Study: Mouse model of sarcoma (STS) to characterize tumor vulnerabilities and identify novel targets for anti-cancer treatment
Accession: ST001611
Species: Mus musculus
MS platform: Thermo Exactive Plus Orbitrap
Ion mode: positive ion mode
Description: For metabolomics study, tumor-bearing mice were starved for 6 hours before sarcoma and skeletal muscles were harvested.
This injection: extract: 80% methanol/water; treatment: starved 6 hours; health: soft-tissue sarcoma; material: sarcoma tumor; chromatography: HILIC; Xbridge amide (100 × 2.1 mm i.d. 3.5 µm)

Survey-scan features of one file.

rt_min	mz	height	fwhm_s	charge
1.56	134.060	9.6e5	9	1
1.68	327.233	8.9e5	6	1
1.70	303.232	1.4e6	5	1
1.70	295.227	1.1e6	6	1
1.70	299.259	8.7e5	6	1
1.72	279.232	4.6e6	5	1
1.72	421.318	2.3e6	9	1
1.72	288.106	1.6e6	6	1
1.72	277.217	1.5e6	5	1
1.72	316.137	7.1e5	7	1
1.74	393.286	2.0e7	9	1
1.74	376.260	9.4e6	9	1
1.74	406.201	1.4e6	8	1
1.74	149.024	1.1e6	11	1
1.74	452.322	9.9e5	7	1
1.74	307.217	7.1e5	8	1
1.74	313.144	6.4e5	7	1
1.76	215.158	4.5e6	9	1
1.76	206.067	3.3e6	9	1
1.76	241.174	3.2e6	9	1
1.76	232.170	2.3e6	8	1
1.76	272.201	1.5e6	9	1
1.76	116.053	9.5e5	11	-
1.76	246.098	7.3e5	9	1
1.76	167.994	6.2e5	9	-
1.78	300.160	7.2e6	12	1
1.78	218.067	6.1e5	9	1
1.80	187.127	3.3e7	8	1
1.80	387.181	2.0e7	9	1
1.80	229.137	1.1e7	8	1
1.80	404.207	1.0e7	9	1
1.80	432.238	2.8e6	13	1
1.80	178.036	2.6e6	8	1
1.80	88.022	2.5e6	11	1
1.80	105.070	2.5e6	9	1
1.80	267.123	2.0e6	9	1
1.80	296.259	1.2e6	9	1
1.80	121.065	1.0e6	9	1
1.80	220.046	7.4e5	7	-
1.80	91.054	6.2e5	15	-
1.80	203.122	6.1e5	7	1
1.82	174.128	2.2e7	12	1
1.82	225.196	1.6e7	8	1
1.82	331.217	1.6e7	8	1
1.82	199.181	9.0e6	8	1
1.82	278.248	2.4e6	7	1
1.82	371.249	2.2e6	8	1
1.82	347.249	1.6e6	11	1
1.82	243.128	1.0e6	7	1
1.82	306.280	9.1e5	11	1
1.82	173.111	6.4e5	6	-
1.82	256.170	6.2e5	7	1
1.82	298.275	6.2e5	9	1
1.82	409.162	5.8e5	11	1
1.82	360.327	5.3e5	11	1
1.84	280.264	1.1e7	8	1
1.84	221.075	1.5e6	11	1
1.84	179.064	1.5e6	6	1
1.84	263.237	1.1e6	9	1
1.84	228.196	7.1e5	7	1
1.84	130.032	6.5e5	9	-
1.84	254.248	5.8e5	8	1
1.84	272.259	5.4e5	7	1
1.86	171.149	3.8e7	7	1
1.86	175.090	7.2e5	5	-
1.86	306.243	6.3e5	8	1
1.88	213.160	2.4e7	7	1
1.88	88.076	1.0e6	44	-
1.88	440.316	9.9e5	11	1
1.88	320.259	9.5e5	17	1
1.88	504.338	6.5e5	11	1
1.90	157.134	1.0e6	18	-
1.94	118.086	5.2e6	23	1
1.94	140.002	1.4e6	10	1
1.94	258.149	1.0e6	19	1
1.94	124.025	8.8e5	10	1
1.94	142.035	8.3e5	10	1
1.94	194.118	8.0e5	26	-
1.94	163.039	7.5e5	19	-
1.94	143.118	7.2e5	20	-
1.94	101.071	7.1e5	21	-
1.94	165.051	6.5e5	10	1
1.96	98.975	2.1e6	10	1
2.00	256.264	3.2e6	15	1
2.00	316.212	7.0e5	19	-
2.02	300.290	3.3e7	18	1
2.02	282.280	2.8e7	13	1
2.02	326.306	2.3e6	21	1
2.02	322.272	7.8e5	15	1
2.04	563.552	1.5e6	10	1
2.10	308.295	1.9e6	13	1
2.10	331.285	5.8e5	13	1
2.16	220.118	1.6e6	22	1
2.18	350.304	1.0e6	21	1
2.18	433.285	7.2e5	12	1
2.22	328.321	7.6e7	13	1
2.24	123.055	2.2e7	11	1
2.24	362.342	1.8e6	12	1
2.24	655.635	9.6e5	10	1
2.25	352.321	8.9e5	12	1
2.29	284.295	8.7e6	10	1
2.31	310.311	9.2e6	10	1
2.36	359.316	9.4e5	10	1
2.40	112.896	9.1e5	7	-
2.44	338.342	4.5e6	19	1
2.44	114.066	5.8e5	30	-
2.46	101.060	1.7e6	6	-
2.46	356.353	1.1e6	11	1
2.48	112.896	8.7e5	13	-
2.51	393.298	2.1e6	12	1
2.51	409.272	1.7e6	13	1
2.51	364.358	1.7e6	12	1
2.51	114.066	8.2e5	85	-
2.53	371.316	7.8e7	13	1
2.53	388.342	1.0e7	13	1
2.53	259.191	4.2e6	13	1
2.53	129.055	2.6e6	13	1
2.53	101.060	2.4e6	9	1
2.53	416.374	1.5e6	17	1
2.53	111.044	1.4e6	11	1
2.53	83.049	1.2e6	9	1
2.53	147.065	1.1e6	13	1
2.53	241.180	1.0e6	13	1
2.53	354.337	6.5e5	12	1
2.65	123.055	1.9e7	14	-
2.65	577.520	5.5e5	6	1
2.67	426.358	5.0e7	6	1
2.67	424.342	2.6e7	5	1
2.67	428.375	6.3e6	6	1
2.67	89.071	2.1e6	3	-
2.67	454.390	1.5e6	6	1
2.67	452.374	1.4e6	5	1
2.67	414.358	1.2e6	5	1
2.67	100.076	1.2e6	5	-
2.67	114.091	1.1e6	5	-
2.67	448.342	8.7e5	5	1
2.67	117.102	7.9e5	5	-
2.67	203.122	6.9e5	5	1
2.67	108.056	6.4e5	5	-
2.67	175.087	6.4e5	6	-
2.67	96.044	5.6e5	7	-
2.67	205.170	5.5e5	3	-
2.69	400.342	2.7e7	5	1
2.69	124.059	1.8e7	7	1
2.69	398.327	9.7e6	5	1
2.69	123.050	2.5e6	3	-
2.69	422.327	1.6e6	5	1
2.69	627.535	1.2e6	6	1
2.69	256.851	9.6e5	7	-
2.69	123.061	9.1e5	7	-
2.69	384.772	8.6e5	5	2
2.69	493.364	6.4e5	6	1
2.71	123.052	3.3e6	6	-
2.71	396.311	3.2e6	5	1
2.71	124.052	2.6e6	7	1
2.71	239.149	2.5e6	6	1
2.71	123.060	2.0e6	5	-
2.71	123.049	1.2e6	5	-
2.71	80.050	1.1e6	6	-
2.71	195.123	1.1e6	6	-
2.71	131.082	8.3e5	6	-
2.71	125.059	7.6e5	6	-
2.71	123.063	6.0e5	6	-
2.73	372.311	3.6e6	8	1
2.73	312.327	1.7e6	17	1
2.73	123.051	1.6e6	8	-
2.73	300.202	9.9e5	7	1
2.73	283.175	8.2e5	7	1
2.75	370.295	5.0e6	6	1
2.75	568.340	2.6e6	11	1
2.75	243.183	1.6e6	11	2
2.75	344.228	6.3e5	7	1
2.77	544.340	2.9e6	11	1
2.77	298.097	9.7e5	8	1
2.79	227.176	1.4e6	8	1
2.81	480.345	1.7e6	7	1
2.81	368.280	1.6e6	6	1
2.81	118.086	1.5e6	12	-
2.81	343.296	6.8e5	6	1
2.83	526.294	1.9e6	6	1
2.83	464.314	1.8e6	6	1
2.85	466.330	1.5e6	8	1
2.85	502.294	5.3e5	6	1
2.87	344.280	1.6e6	6	1
2.87	184.074	7.1e5	17	-
2.89	438.298	3.0e6	7	1
2.91	524.371	3.8e7	9	1
2.91	522.356	7.7e6	8	1
2.93	520.340	9.0e6	13	1
2.93	510.356	1.0e6	9	1
2.93	342.264	5.9e5	8	1
2.95	442.353	1.6e6	8	1
2.99	496.340	8.0e7	7	1
2.99	518.323	1.4e6	9	1
2.99	508.376	6.2e5	8	1
3.01	440.338	1.1e6	7	1
3.01	104.107	7.1e5	32	1
3.03	494.325	1.7e6	7	1
3.04	482.325	2.8e6	10	1
3.04	258.149	9.6e5	14	1
3.04	480.309	5.9e5	8	1
3.06	482.361	1.2e6	9	1
3.11	454.293	2.8e6	6	1
3.11	153.066	2.3e6	12	1
3.11	366.373	1.6e6	17	1
3.11	154.050	6.5e5	9	1
3.11	414.322	6.3e5	7	1
3.13	118.086	1.5e6	43	-
3.13	316.249	1.1e6	8	1
3.19	192.160	5.7e5	16	1
3.30	242.100	1.2e6	14	1
3.49	804.554	3.2e6	24	1
3.49	139.050	2.2e6	14	-
3.52	440.410	7.1e5	22	1
3.58	788.523	7.7e5	24	1
3.60	830.570	4.7e6	25	1
3.60	139.050	4.4e6	6	-
3.62	288.217	8.7e5	13	1
3.64	220.118	1.4e7	13	1
3.66	139.050	6.3e6	8	1
3.77	780.554	4.0e6	32	1
3.77	137.046	2.9e6	4	-
3.83	137.046	1.4e7	5	1
3.83	118.086	1.3e6	10	-
3.85	730.539	1.6e6	26	1
3.92	171.149	8.5e5	37	-
3.94	137.046	2.3e7	6	1
4.07	756.554	6.7e6	32	1
4.07	703.575	4.8e6	26	1
4.11	300.290	5.4e5	12	1
4.17	114.066	3.4e7	13	1
4.17	118.086	1.6e6	78	-
4.17	115.070	1.5e6	12	1
4.17	227.125	1.3e6	19	1
4.20	268.104	1.0e6	19	-
4.20	89.618	7.8e5	9	-
4.24	115.070	1.3e6	12	1
4.41	806.569	2.2e7	39	1
4.41	89.618	1.1e6	39	-
4.41	111.092	6.3e5	18	-
4.41	89.729	5.8e5	16	-
4.52	280.275	1.0e6	7	1
4.52	89.730	5.5e5	14	-
4.54	171.149	5.5e5	8	-
4.57	372.244	5.6e5	7	1
4.61	832.585	1.9e6	49	1
4.64	260.186	1.9e6	21	1
4.64	252.244	1.6e6	7	1
4.64	398.259	8.5e5	7	1
4.68	294.254	1.6e6	7	1
4.68	171.149	6.4e5	10	-
4.71	86.951	6.8e5	10	1
4.73	111.092	7.6e5	25	-
4.73	226.228	6.3e5	6	1
4.78	224.212	1.4e6	7	1
4.78	171.149	6.4e5	13	-
4.80	209.201	2.9e6	7	1
4.83	198.197	2.8e6	7	1
4.83	185.111	1.3e6	7	1
4.85	86.951	8.7e5	16	-
4.92	130.159	8.0e5	7	-
4.94	782.569	2.0e7	38	1
4.94	733.558	2.3e6	42	-
4.94	212.118	1.4e6	7	1
4.94	112.051	1.1e6	27	1
4.94	86.951	1.1e6	16	-
4.94	790.574	6.0e5	37	1
4.97	182.191	1.0e7	7	1
4.97	130.159	2.9e6	6	1
5.02	84.284	7.9e5	16	-
5.04	170.165	3.3e6	6	1
5.06	732.554	5.3e6	42	-
5.06	84.285	1.3e6	10	-
5.11	155.154	8.7e5	10	1
5.13	808.584	6.2e6	48	1
5.13	212.176	2.3e6	8	1
5.13	84.396	6.3e5	11	-
5.13	734.561	5.5e5	45	1
5.18	86.951	8.2e5	21	-
5.25	137.046	1.0e7	10	-
5.25	118.086	1.0e6	29	-
5.25	111.092	8.4e5	25	-
5.25	184.074	6.9e5	84	-
5.25	240.102	5.5e5	27	1
5.34	137.046	1.1e7	8	1
5.34	269.088	1.5e6	26	1
5.34	84.285	1.5e6	31	-
5.34	761.578	6.9e5	45	-
5.43	758.569	3.1e7	45	1
5.43	111.092	9.3e5	12	-
5.43	86.096	9.2e5	21	-
5.43	84.396	7.6e5	25	-
5.53	784.584	7.3e6	65	1
5.53	731.607	1.0e6	42	1
5.55	84.396	6.6e5	28	-
5.62	84.285	1.2e6	20	-
5.64	246.170	3.8e6	30	1
5.64	111.092	9.8e5	10	-
5.64	152.057	7.0e5	23	1
5.88	86.096	9.9e5	19	-
5.88	171.149	5.6e5	17	-
5.91	111.092	1.1e6	16	-
5.91	118.086	8.4e5	16	-
6.00	171.149	6.0e5	15	-
6.15	137.046	5.8e5	16	-
6.35	112.051	2.4e6	26	1
6.35	244.093	9.1e5	26	1
6.42	834.601	8.1e5	38	1
6.42	810.600	7.8e5	55	1
6.53	205.097	5.4e6	20	1
6.53	202.180	2.6e6	19	1
6.53	111.092	1.3e6	55	-
6.53	103.054	9.4e5	11	-
6.55	188.071	7.2e6	20	1
6.55	734.570	1.7e6	30	1
6.60	761.588	1.7e6	36	-
6.60	103.054	1.2e6	13	-
6.62	166.086	1.6e7	21	1
6.62	120.081	1.4e7	21	1
6.62	86.096	5.0e6	8	-
6.62	121.084	1.2e6	21	1
6.69	232.154	1.4e7	13	1
6.69	760.585	3.8e6	34	-
6.73	267.059	8.2e5	12	1
6.77	132.102	2.4e7	10	1
6.77	86.096	9.6e6	14	1
6.77	118.086	1.4e6	52	-
6.77	137.046	7.0e5	37	-
6.84	137.046	7.0e5	19	-
6.84	140.002	6.6e5	13	-
6.88	133.105	1.5e6	17	-
6.90	136.062	8.5e5	27	1
6.90	114.066	5.5e5	66	-
6.92	100.112	2.1e6	4	-
6.95	150.113	5.6e5	9	1
6.97	189.074	1.4e6	9	1
6.97	276.181	1.0e6	8	1
6.99	86.096	9.3e6	11	-
6.99	100.112	7.9e6	8	1
6.99	142.035	9.4e5	15	-
6.99	165.051	5.8e5	15	-
7.04	118.086	2.7e7	5	1
7.04	246.095	9.4e5	9	1
7.04	224.113	6.2e5	9	1
7.04	158.013	5.4e5	23	1
7.06	142.035	1.0e6	6	1
7.06	124.024	8.8e5	9	1
7.10	150.058	9.3e6	11	1
7.10	218.139	8.7e6	8	1
7.10	257.147	4.7e6	8	1
7.10	104.053	9.7e5	10	1
7.10	165.051	8.2e5	6	1
7.10	118.082	7.0e5	9	1
7.12	119.090	5.5e6	9	1
7.12	140.068	5.0e6	8	1
7.12	133.032	3.3e6	10	1
7.12	235.165	3.0e6	7	1
7.12	156.042	2.1e6	8	1
7.12	144.102	1.8e6	8	1
7.12	124.025	1.1e6	7	1
7.12	118.083	6.9e5	9	1
7.12	118.091	6.3e5	9	1
7.14	98.975	2.6e6	18	1
7.14	140.002	1.8e6	17	1
7.19	194.118	8.9e5	24	-
7.19	229.155	6.7e5	7	1
7.21	168.044	4.1e6	7	1
7.22	126.022	6.8e8	5	1
7.22	773.077	6.4e5	9	1
7.22	270.010	6.0e5	10	-
7.24	148.004	3.3e6	10	1
7.24	136.076	2.7e6	5	1
7.24	629.079	1.3e6	8	-
7.24	252.035	8.1e5	9	-
7.24	398.034	6.6e5	10	-
7.24	635.593	5.8e5	7	-
7.24	768.623	5.6e5	7	1
7.26	251.037	1.1e8	8	1
7.26	626.081	3.9e7	8	1
7.26	501.066	3.6e7	8	1
7.26	127.025	1.5e7	10	-
7.26	376.051	1.3e7	8	1
7.26	108.011	1.1e7	10	1
7.26	143.049	7.9e6	8	1
7.26	876.110	7.0e6	8	1
7.26	751.095	6.7e6	8	1
7.26	688.588	5.7e6	7	1
7.26	127.021	5.3e6	10	-
7.26	74.097	4.0e6	9	1
7.26	813.603	3.2e6	7	1
7.26	127.019	2.5e6	10	-
7.26	689.089	2.0e6	7	1
7.26	759.608	1.8e6	7	1
7.26	698.100	1.5e6	7	1
7.26	768.122	1.4e6	7	1
7.26	814.104	1.4e6	7	2
7.26	751.596	1.2e6	7	1
7.26	876.611	1.1e6	7	1
7.26	822.116	9.3e5	7	1
7.26	563.574	9.0e5	7	1
